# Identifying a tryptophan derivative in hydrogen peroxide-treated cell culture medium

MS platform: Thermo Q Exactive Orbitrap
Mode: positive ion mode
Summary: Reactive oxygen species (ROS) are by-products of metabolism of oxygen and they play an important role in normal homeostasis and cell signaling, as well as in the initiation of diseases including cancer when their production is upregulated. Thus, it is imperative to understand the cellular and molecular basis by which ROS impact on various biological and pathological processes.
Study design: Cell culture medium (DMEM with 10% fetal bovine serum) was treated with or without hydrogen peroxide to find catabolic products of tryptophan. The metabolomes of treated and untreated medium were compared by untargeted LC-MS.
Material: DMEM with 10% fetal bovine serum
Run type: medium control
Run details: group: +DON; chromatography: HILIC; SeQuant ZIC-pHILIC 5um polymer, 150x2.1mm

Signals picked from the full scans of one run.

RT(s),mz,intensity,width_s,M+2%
652,114.0664,3.9e5,14,-
652,164.0290,3.2e5,11,-
652,130.1339,3.1e5,9,-
652,125.0505,2.2e5,9,-
652,284.0791,2.1e5,16,-
652,84.0449,1.8e5,11,-
652,102.0365,1.2e5,8,-
652,263.1455,1.2e5,9,-
652,239.1380,9.4e4,36,-
652,343.1636,9.2e4,8,-
652,85.0289,8.5e4,9,-
652,89.0553,6.6e4,9,-
652,182.0325,6.1e4,10,-
652,210.0536,4.8e4,8,-
652,145.0492,3.6e4,15,-
652,101.1077,3.3e4,9,-
654,131.9937,3.5e5,9,-
654,302.0700,2.5e5,12,-
654,132.1588,2.1e5,19,-
654,307.0252,1.7e5,16,-
654,142.0472,1.6e5,9,-
654,132.1602,1.2e5,11,-
654,132.1313,1.0e5,14,-
654,233.0624,9.6e4,6,-
654,162.1274,9.6e4,8,-
654,169.0395,9.4e4,9,-
654,72.0814,9.0e4,23,-
654,147.0576,8.8e4,9,-
654,92.0608,5.8e4,9,-
654,326.1364,5.4e4,6,-
654,193.0942,4.7e4,16,-
655,230.0949,3.2e5,13,-
655,129.0659,1.7e5,11,-
655,391.1003,7.9e4,16,-
655,214.0984,7.4e4,20,-
655,136.0617,6.9e4,20,-
655,133.0606,6.8e4,6,-
655,274.1243,6.3e4,9,-
655,160.0965,5.8e4,14,-
655,202.0680,4.5e4,12,-
655,345.1693,4.1e4,6,-
655,306.0289,4.0e4,13,-
655,270.1171,3.9e4,9,-
657,156.0409,2.6e5,6,-
657,244.0784,2.6e5,16,-
657,378.1149,2.2e5,12,-
657,219.0257,1.2e5,16,-
657,80.9484,9.3e4,14,-
657,400.0970,7.0e4,9,-
657,200.1387,6.7e4,11,-
657,135.0794,5.3e4,9,-
657,235.0793,5.2e4,7,-
657,116.0708,4.6e4,13,-
657,204.2257,4.6e4,17,-
657,146.0809,3.1e4,11,-
658,165.1248,3.6e5,7,-
658,93.0592,2.6e5,10,-
658,167.0334,1.9e5,10,-
658,212.1493,8.6e4,15,-
658,131.0816,5.6e4,10,-
658,91.0525,4.9e4,8,-
658,210.9973,4.8e4,9,-
658,88.0605,3.9e4,6,-
658,261.0101,3.6e4,10,-
658,221.1850,3.0e4,10,-
658,160.1804,3.0e4,6,-
660,220.0809,1.3e5,14,-
660,125.0379,9.9e4,23,-
660,243.0645,7.3e4,14,-
660,122.0844,6.4e4,41,-
660,105.0426,3.4e4,14,-
661,156.0413,3.6e5,7,-
661,241.0950,1.8e5,16,-
661,263.0769,1.3e5,12,-
661,212.0392,1.1e5,7,-
661,200.0223,4.4e4,9,-
661,282.0550,3.9e4,8,-
663,383.1148,3.2e5,14,-
663,272.1087,2.8e5,11,-
663,102.0716,2.1e5,12,-
663,100.0560,1.8e5,12,-
663,93.0452,1.3e5,14,-
663,117.0823,1.2e5,14,-
663,212.1510,1.1e5,38,-
663,116.1184,1.1e5,15,-
663,335.0936,1.1e5,17,-
663,294.1536,9.6e4,30,-
663,181.0281,6.1e4,8,-
663,180.0440,5.2e4,17,-
663,277.1271,4.2e4,12,-
663,276.0471,4.2e4,12,-
663,180.1586,3.6e4,10,-
663,202.0703,3.1e4,8,-
663,277.1787,3.1e4,11,-
663,177.0876,3.0e4,12,-
664,290.0835,2.7e5,11,-
664,95.0608,2.6e5,17,-
664,117.0760,2.3e5,12,-
664,281.0290,9.0e4,12,-
664,209.0513,8.1e4,12,-
